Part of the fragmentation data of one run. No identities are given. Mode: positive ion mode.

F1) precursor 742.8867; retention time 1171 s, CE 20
[516.8557, 53]
[534.8713, 100]
[552.8807, 60]
[706.8697, 92]
[724.8842, 33]

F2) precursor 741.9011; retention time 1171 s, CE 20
[516.8579, 71]
[534.8714, 66]
[552.8752, 35]
[706.8707, 100]
[707.8725, 35]

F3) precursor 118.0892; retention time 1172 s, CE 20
[118.0873, 100]

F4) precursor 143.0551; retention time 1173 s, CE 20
[83.0210, 100]

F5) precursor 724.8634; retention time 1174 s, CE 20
[534.8719, 100]

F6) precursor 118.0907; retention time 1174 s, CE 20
[118.0865, 100]

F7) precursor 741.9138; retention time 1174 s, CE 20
[516.8583, 67]
[534.8688, 93]
[552.8823, 68]
[706.8755, 100]
[707.8694, 33]

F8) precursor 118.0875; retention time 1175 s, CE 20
[118.0871, 100]

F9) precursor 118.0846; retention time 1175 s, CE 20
[118.0872, 100]

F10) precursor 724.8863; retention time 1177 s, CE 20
[534.8736, 100]

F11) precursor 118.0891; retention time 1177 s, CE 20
[118.0881, 100]

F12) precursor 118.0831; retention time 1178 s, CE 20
[118.0866, 100]

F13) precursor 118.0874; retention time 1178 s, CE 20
[118.0874, 100]

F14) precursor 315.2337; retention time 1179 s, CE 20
[315.2322, 100]

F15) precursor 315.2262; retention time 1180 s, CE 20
[193.1225, 100]
[313.2171, 100]

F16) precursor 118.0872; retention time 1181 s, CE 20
[118.0871, 100]

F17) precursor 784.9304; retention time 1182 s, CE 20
[516.8620, 52]
[534.8708, 100]
[552.8750, 39]
[706.8696, 97]
[707.8743, 39]
[724.8796, 46]

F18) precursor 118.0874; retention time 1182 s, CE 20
[118.0862, 100]

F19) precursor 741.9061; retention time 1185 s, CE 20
[516.8581, 42]
[534.8645, 70]
[552.8797, 48]
[706.8718, 100]

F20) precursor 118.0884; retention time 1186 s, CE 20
[118.0875, 100]

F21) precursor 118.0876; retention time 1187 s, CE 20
[118.0871, 100]

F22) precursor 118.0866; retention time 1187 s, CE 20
[118.0871, 100]

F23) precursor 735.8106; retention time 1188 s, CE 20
[603.8561, 100]

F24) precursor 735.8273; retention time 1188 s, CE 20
[603.8565, 100]

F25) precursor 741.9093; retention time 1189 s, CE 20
[534.8694, 99]
[706.8723, 100]

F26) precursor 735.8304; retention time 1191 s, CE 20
[603.8531, 100]

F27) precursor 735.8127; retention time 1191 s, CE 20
[603.8527, 100]

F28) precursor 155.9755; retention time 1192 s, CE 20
[98.9755, 100]

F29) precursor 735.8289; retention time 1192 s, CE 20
[603.8607, 100]

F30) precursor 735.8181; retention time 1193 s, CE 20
[603.8526, 100]

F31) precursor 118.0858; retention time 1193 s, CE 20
[118.0873, 100]

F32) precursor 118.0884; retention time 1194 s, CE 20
[118.0869, 100]

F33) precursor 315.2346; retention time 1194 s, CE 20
[315.2319, 100]

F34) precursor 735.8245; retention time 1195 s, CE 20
[603.8532, 100]

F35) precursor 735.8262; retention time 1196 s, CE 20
[603.8574, 100]

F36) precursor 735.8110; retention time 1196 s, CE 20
[603.8514, 100]

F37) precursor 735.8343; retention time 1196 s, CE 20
[513.8637, 64]
[603.8568, 100]

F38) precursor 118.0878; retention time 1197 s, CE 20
[118.0874, 100]

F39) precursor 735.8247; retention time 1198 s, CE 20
[531.8713, 71]
[603.8516, 100]

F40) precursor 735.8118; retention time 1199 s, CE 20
[603.8541, 100]

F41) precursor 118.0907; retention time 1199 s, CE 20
[118.0879, 100]

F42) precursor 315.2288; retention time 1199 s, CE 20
[315.2305, 100]

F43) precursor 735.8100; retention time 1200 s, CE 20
[603.8576, 100]

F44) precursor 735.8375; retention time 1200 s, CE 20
[603.8539, 100]

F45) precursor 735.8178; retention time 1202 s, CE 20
[513.8618, 48]
[603.8505, 100]

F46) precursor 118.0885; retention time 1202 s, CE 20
[118.0867, 100]

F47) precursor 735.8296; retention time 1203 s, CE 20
[513.8611, 65]
[603.8604, 100]
[621.8666, 56]

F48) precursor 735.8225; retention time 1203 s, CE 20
[513.8561, 54]
[531.8712, 54]
[603.8577, 100]

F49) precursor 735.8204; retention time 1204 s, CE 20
[513.8589, 58]
[603.8553, 100]

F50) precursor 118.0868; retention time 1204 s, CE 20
[118.0879, 100]

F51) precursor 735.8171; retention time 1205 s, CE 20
[603.8580, 100]
[647.8461, 68]

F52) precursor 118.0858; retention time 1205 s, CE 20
[118.0865, 100]

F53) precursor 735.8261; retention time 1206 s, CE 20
[603.8514, 100]

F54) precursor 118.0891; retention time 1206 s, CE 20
[118.0870, 100]

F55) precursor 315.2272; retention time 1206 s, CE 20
[315.2330, 100]

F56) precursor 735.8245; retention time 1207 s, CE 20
[603.8547, 100]

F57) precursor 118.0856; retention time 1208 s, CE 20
[118.0867, 100]

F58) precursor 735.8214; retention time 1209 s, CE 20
[603.8541, 100]
[621.8706, 49]

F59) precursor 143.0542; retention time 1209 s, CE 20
[83.0218, 100]

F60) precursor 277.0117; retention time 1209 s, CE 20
[98.9760, 100]
[116.9858, 33]
[157.0178, 28]

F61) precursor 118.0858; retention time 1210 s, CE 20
[118.0875, 100]

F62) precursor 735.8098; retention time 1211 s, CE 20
[603.8581, 100]

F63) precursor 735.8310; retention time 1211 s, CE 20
[603.8546, 100]

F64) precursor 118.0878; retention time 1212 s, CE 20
[118.0869, 100]

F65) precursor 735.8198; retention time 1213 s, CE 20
[603.8549, 100]

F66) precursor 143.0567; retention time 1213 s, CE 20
[83.0214, 100]

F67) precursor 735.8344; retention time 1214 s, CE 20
[603.8511, 100]

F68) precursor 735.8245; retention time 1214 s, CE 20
[603.8551, 100]

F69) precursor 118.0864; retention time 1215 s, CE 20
[118.0871, 100]

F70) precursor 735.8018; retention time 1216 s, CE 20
[603.8538, 100]

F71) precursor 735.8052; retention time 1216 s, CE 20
[603.8576, 100]

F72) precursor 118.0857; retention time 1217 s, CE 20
[118.0874, 100]

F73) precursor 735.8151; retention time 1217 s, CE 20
[603.8564, 100]

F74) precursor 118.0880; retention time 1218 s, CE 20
[118.0869, 100]

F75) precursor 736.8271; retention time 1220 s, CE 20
[603.8519, 100]

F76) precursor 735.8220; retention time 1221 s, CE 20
[603.8499, 100]

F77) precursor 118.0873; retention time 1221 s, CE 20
[118.0871, 100]

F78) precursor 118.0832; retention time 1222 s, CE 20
[118.0867, 100]

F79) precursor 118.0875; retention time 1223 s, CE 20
[118.0875, 100]

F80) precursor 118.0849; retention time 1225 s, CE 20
[118.0869, 100]

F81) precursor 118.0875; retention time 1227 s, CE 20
[118.0868, 100]

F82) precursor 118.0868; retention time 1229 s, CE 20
[118.0872, 100]

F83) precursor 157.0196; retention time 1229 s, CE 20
[98.9756, 100]

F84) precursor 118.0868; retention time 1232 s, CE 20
[118.0861, 100]

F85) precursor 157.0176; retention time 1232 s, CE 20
[98.9756, 100]

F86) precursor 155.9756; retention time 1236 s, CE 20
[98.9753, 100]

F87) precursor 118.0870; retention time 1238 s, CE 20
[118.0869, 100]

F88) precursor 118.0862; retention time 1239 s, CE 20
[118.0874, 100]

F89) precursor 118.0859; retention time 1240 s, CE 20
[118.0868, 100]

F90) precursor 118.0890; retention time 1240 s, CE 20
[118.0882, 100]

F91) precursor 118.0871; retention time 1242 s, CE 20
[118.0869, 100]

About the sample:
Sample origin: Homo sapiens
Acquired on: Bruker Impact II QqTOF
Study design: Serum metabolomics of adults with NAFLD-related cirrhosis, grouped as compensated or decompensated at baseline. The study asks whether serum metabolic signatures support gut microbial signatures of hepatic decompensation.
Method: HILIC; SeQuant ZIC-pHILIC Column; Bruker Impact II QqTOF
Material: serum
Clinical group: decompensated NAFLD-related cirrhosis
Sample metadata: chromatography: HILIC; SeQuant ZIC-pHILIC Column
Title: Cirrhosis-related metabolomics study
